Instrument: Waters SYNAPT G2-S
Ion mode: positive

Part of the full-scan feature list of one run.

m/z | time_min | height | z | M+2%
582.339 | 9.67 | 3.4e2 | - | -
508.384 | 9.68 | 4.1e2 | - | -
388.139 | 9.68 | 3.6e2 | - | -
601.372 | 9.68 | 3.4e2 | - | -
191.143 | 9.70 | 2.9e3 | - | -
295.226 | 9.70 | 6.7e2 | - | -
255.231 | 9.70 | 5.8e2 | - | -
372.165 | 9.70 | 4.4e2 | - | -
426.140 | 9.70 | 3.9e2 | - | -
559.821 | 9.70 | 3.7e2 | - | -
483.162 | 9.70 | 3.4e2 | - | -
649.447 | 9.73 | 5.5e2 | - | -
217.158 | 9.73 | 5.2e2 | - | -
644.492 | 9.73 | 4.9e2 | - | -
241.201 | 9.73 | 4.6e2 | - | -
382.254 | 9.73 | 3.9e2 | - | -
135.970 | 9.73 | 3.8e2 | - | -
138.980 | 9.73 | 3.7e2 | - | -
213.166 | 9.73 | 3.4e2 | - | -
600.467 | 9.74 | 9.5e2 | - | -
207.174 | 9.74 | 5.6e2 | - | -
359.104 | 9.74 | 5.6e2 | - | -
590.343 | 9.74 | 4.1e2 | - | -
295.187 | 9.76 | 2.3e3 | - | -
605.421 | 9.76 | 7.8e2 | 1 | -
679.459 | 9.76 | 6.2e2 | - | -
119.957 | 9.76 | 3.8e2 | - | -
581.835 | 9.76 | 3.8e2 | - | -
672.426 | 9.76 | 3.5e2 | - | -
691.962 | 9.76 | 3.4e2 | - | -
197.996 | 9.76 | 3.2e2 | - | -
177.164 | 9.78 | 1.6e3 | - | -
195.174 | 9.78 | 1.4e3 | - | -
279.231 | 9.78 | 1.3e3 | - | -
556.441 | 9.78 | 1.2e3 | 1 | -
319.224 | 9.78 | 1.2e3 | - | -
561.395 | 9.78 | 1.1e3 | 1 | -
651.407 | 9.78 | 9.5e2 | - | -
251.236 | 9.78 | 8.3e2 | - | -
229.158 | 9.78 | 7.5e2 | - | -
343.131 | 9.78 | 5.7e2 | - | -
695.433 | 9.78 | 4.9e2 | - | -
171.100 | 9.78 | 4.7e2 | - | -
323.254 | 9.78 | 4.1e2 | - | -
302.079 | 9.78 | 4.0e2 | - | -
607.380 | 9.79 | 1.6e3 | 1 | -
400.414 | 9.79 | 1.2e3 | - | -
630.478 | 9.79 | 1.2e3 | - | -
635.435 | 9.79 | 1.0e3 | - | -
810.555 | 9.79 | 9.8e2 | - | -
831.485 | 9.79 | 9.2e2 | 1 | -
815.512 | 9.79 | 8.9e2 | 1 | -
679.447 | 9.79 | 5.6e2 | - | -
459.216 | 9.79 | 4.3e2 | - | -
766.529 | 9.81 | 2.0e3 | 1 | -
586.451 | 9.81 | 2.0e3 | - | -
591.407 | 9.81 | 1.4e3 | - | -
621.398 | 9.81 | 5.1e2 | - | -
371.225 | 9.81 | 3.9e2 | - | -
503.302 | 9.81 | 3.8e2 | - | -
743.431 | 9.83 | 3.2e3 | 1 | -
449.369 | 9.83 | 2.6e3 | - | -
542.425 | 9.83 | 2.5e3 | - | -
228.231 | 9.83 | 2.4e3 | - | -
563.354 | 9.83 | 2.0e3 | 1 | -
771.481 | 9.83 | 1.9e3 | 1 | -
547.382 | 9.83 | 1.9e3 | - | -
498.399 | 9.83 | 1.8e3 | - | -
787.459 | 9.83 | 1.7e3 | 1 | -
503.354 | 9.83 | 1.5e3 | - | -
519.327 | 9.83 | 1.1e3 | - | -
227.200 | 9.83 | 1.0e3 | - | -
705.480 | 9.83 | 9.2e2 | 1 | -
517.370 | 9.83 | 7.8e2 | - | -
473.343 | 9.83 | 6.6e2 | - | -
251.200 | 9.83 | 3.9e2 | - | -
283.224 | 9.85 | 3.1e3 | - | -
727.455 | 9.85 | 3.1e3 | 2 | -
459.329 | 9.85 | 2.0e3 | - | -
661.449 | 9.85 | 1.6e3 | 1 | -
415.301 | 9.85 | 1.5e3 | - | -
773.950 | 9.85 | 1.0e3 | 2 | -
437.346 | 9.85 | 9.6e2 | - | -
475.303 | 9.85 | 8.8e2 | - | -
784.415 | 9.85 | 8.7e2 | - | -
781.939 | 9.85 | 8.5e2 | - | -
299.199 | 9.85 | 6.0e2 | - | -
707.489 | 9.85 | 5.7e2 | - | -
395.222 | 9.85 | 3.9e2 | - | -
617.425 | 9.87 | 2.4e3 | 1 | -
729.925 | 9.87 | 2.1e3 | 2 | -
173.132 | 9.87 | 2.0e3 | - | -
751.937 | 9.87 | 1.7e3 | 2 | -
321.239 | 9.87 | 1.7e3 | - | -
371.276 | 9.87 | 1.6e3 | - | -
265.252 | 9.87 | 1.4e3 | - | -
749.460 | 9.87 | 1.4e3 | 2 | -
759.926 | 9.87 | 1.4e3 | 2 | -
343.224 | 9.87 | 1.3e3 | - | -
762.403 | 9.87 | 1.1e3 | 2 | -
